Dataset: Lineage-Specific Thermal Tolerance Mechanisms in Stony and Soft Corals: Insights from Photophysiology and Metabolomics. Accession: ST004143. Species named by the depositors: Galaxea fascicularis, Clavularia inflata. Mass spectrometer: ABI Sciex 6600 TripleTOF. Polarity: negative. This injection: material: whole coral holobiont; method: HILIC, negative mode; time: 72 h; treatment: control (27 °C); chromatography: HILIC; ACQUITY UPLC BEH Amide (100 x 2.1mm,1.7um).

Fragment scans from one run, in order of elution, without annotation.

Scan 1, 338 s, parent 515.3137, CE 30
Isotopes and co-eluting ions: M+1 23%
145.0967 | 0.065; 243.1440 | 0.034; 471.2664 | 0.088; 471.2905 | 0.070; 471.3091 | 0.041; 485.3010 | 0.024; 515.3165 | 1.000

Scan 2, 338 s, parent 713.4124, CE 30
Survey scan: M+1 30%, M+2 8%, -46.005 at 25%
669.3748 | 0.069; 669.3958 | 0.554; 713.4156 | 1.000

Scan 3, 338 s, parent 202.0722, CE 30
59.0144 | 1.000

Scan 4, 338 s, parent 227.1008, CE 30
89.0427 | 0.191; 121.0314 | 1.000

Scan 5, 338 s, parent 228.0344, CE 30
88.0402 | 1.000; 125.9890 | 0.231; 130.0498 | 0.039

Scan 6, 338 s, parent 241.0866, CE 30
59.0130 | 1.000

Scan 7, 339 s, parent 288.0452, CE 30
74.0262 | 0.289; 75.0080 | 0.436; 88.0370 | 0.551; 135.0328 | 0.390; 142.0847 | 1.000

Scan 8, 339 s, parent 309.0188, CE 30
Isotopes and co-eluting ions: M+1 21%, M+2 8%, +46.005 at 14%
70.0295 | 0.683; 88.0432 | 0.219; 114.9844 | 1.000; 148.0081 | 0.851

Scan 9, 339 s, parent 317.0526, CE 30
174.9978 | 0.330; 317.0567 | 1.000

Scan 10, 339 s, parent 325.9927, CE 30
67.0327 | 0.694; 70.0280 | 0.532; 139.0178 | 1.000; 157.0610 | 0.797

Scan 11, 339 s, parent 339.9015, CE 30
89.0090 | 0.053; 248.9755 | 1.000

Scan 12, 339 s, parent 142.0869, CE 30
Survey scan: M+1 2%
59.0157 | 1.000
